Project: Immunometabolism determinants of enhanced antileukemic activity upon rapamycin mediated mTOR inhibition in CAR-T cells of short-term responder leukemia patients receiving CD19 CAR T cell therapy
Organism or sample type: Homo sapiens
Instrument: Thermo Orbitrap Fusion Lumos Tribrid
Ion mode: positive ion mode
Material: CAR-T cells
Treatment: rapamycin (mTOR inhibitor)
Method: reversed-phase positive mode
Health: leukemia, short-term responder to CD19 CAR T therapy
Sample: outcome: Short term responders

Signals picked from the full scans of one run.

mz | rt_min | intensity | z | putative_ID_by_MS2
141.9586 | 0.06 | 4.4e7 | 1 |
113.9637 | 0.06 | 2.1e7 | 1 |
182.9852 | 0.06 | 1.1e7 | 1 |
159.9691 | 0.06 | 6.5e6 | 1 |
128.9508 | 0.06 | 5.9e6 | 1 |
139.9634 | 0.06 | 2.6e6 | 1 |
114.9714 | 0.06 | 2.2e6 | - |
186.9563 | 0.07 | 9.2e6 | 1 |
268.2455 | 0.09 | 3.1e6 | - |
139.9822 | 0.12 | 4.5e6 | - |
158.9614 | 0.22 | 1.2e7 | - |
139.9822 | 0.35 | 4.4e6 | - |
139.9822 | 0.54 | 4.8e6 | - |
141.9586 | 0.72 | 6.8e6 | - |
158.9613 | 0.74 | 9.4e6 | - |
223.0638 | 0.88 | 3.5e6 | - |
371.1011 | 0.89 | 2.9e7 | 1 |
355.0698 | 0.89 | 6.1e6 | 1 |
151.0353 | 0.92 | 7.7e6 | 1 |
105.0033 | 0.92 | 3.9e6 | 1 |
129.0200 | 0.92 | 2.8e6 | 1 |
128.0193 | 0.93 | 2.2e7 | 1 |
110.0087 | 0.93 | 1.5e7 | 1 |
139.9822 | 0.93 | 3.4e6 | - |
132.9982 | 0.93 | 2.7e6 | 1 |
204.9570 | 0.97 | 2.9e6 | - |
251.1602 | 0.97 | 2.4e6 | - | C10H23N2O5+
272.9444 | 0.98 | 5.8e6 | 1 |
408.9194 | 0.98 | 3.7e6 | 1 |
340.9318 | 0.98 | 3.2e6 | 1 |
476.9067 | 0.98 | 2.7e6 | 1 |
544.8942 | 0.98 | 2.4e6 | 1 |
748.8562 | 0.99 | 2.7e6 | 1 |
612.8815 | 0.99 | 2.6e6 | 1 |
680.8689 | 0.99 | 2.6e6 | 1 |
884.8309 | 0.99 | 2.3e6 | 1 |
601.8851 | 1.04 | 2.5e6 | - |
1002.7995 | 1.05 | 3.4e6 | - |
393.0833 | 1.06 | 7.4e6 | 1 |
532.8950 | 1.06 | 4.2e6 | - |
219.0830 | 1.06 | 4.1e6 | - |
228.9558 | 1.06 | 3.8e6 | - |
997.4752 | 1.06 | 3.6e6 | - |
1145.2819 | 1.06 | 3.3e6 | - |
668.8701 | 1.07 | 3.2e7 | 1 |
736.8574 | 1.07 | 2.6e7 | 1 |
600.8827 | 1.07 | 2.5e7 | - |
804.8448 | 1.07 | 2.3e7 | 1 |
1042.7997 | 1.07 | 2.3e7 | 1 |
872.8318 | 1.07 | 2.1e7 | 1 |
940.8189 | 1.07 | 1.6e7 | 1 |
1008.8058 | 1.07 | 1.5e7 | 1 |
1076.7924 | 1.07 | 1.2e7 | 1 |
227.9549 | 1.07 | 1.1e7 | - |
1178.7733 | 1.07 | 1.0e7 | 1 |
1144.7793 | 1.07 | 9.5e6 | 1 |
669.3718 | 1.07 | 6.9e6 | 2 |
839.3398 | 1.07 | 6.8e6 | - |
737.3591 | 1.07 | 6.7e6 | 2 |
873.3336 | 1.07 | 6.4e6 | 2 |
771.3526 | 1.07 | 6.4e6 | - |
805.3465 | 1.07 | 6.2e6 | - |
1009.3081 | 1.07 | 6.1e6 | - |
635.3780 | 1.07 | 6.1e6 | - |
941.3208 | 1.07 | 5.7e6 | - |
1043.3014 | 1.07 | 5.2e6 | 2 |
975.3145 | 1.07 | 5.1e6 | 2 |
601.3845 | 1.07 | 4.7e6 | - |
1314.7481 | 1.07 | 4.3e6 | 1 |
1025.4619 | 1.07 | 4.3e6 | - |
1048.1245 | 1.07 | 4.3e6 | - |
1280.7531 | 1.07 | 4.1e6 | - |
881.3204 | 1.07 | 4.1e6 | 2 |
1093.4492 | 1.07 | 3.9e6 | - |
1220.7553 | 1.07 | 3.7e6 | - |
980.1373 | 1.07 | 3.5e6 | - |
952.1504 | 1.07 | 3.3e6 | - |
1184.0983 | 1.07 | 3.1e6 | - |
1065.4624 | 1.07 | 3.0e6 | - |
1161.4367 | 1.07 | 2.9e6 | - |
1076.1121 | 1.07 | 2.8e6 | - |
1179.2752 | 1.07 | 2.7e6 | 2 |
1348.7406 | 1.07 | 2.7e6 | - |
1322.7354 | 1.07 | 2.6e6 | 1 |
1144.0985 | 1.07 | 2.5e6 | 1 |
226.9385 | 1.07 | 2.4e6 | - |
929.4880 | 1.07 | 2.4e6 | - |
364.9305 | 1.07 | 2.4e6 | - |
1133.4488 | 1.07 | 2.4e6 | - |
1121.4358 | 1.07 | 2.4e6 | - |
1088.1238 | 1.07 | 2.3e6 | - |
226.9412 | 1.07 | 2.3e6 | - |
1247.2627 | 1.07 | 2.3e6 | - |
934.8126 | 1.07 | 2.3e6 | - |
1139.1084 | 1.07 | 2.2e6 | - |
1166.7590 | 1.07 | 2.2e6 | - |
1003.1344 | 1.07 | 2.1e6 | - |
702.8635 | 1.08 | 1.1e8 | 1 |
770.8509 | 1.08 | 1.0e8 | 1 |
634.8762 | 1.08 | 1.0e8 | 1 |
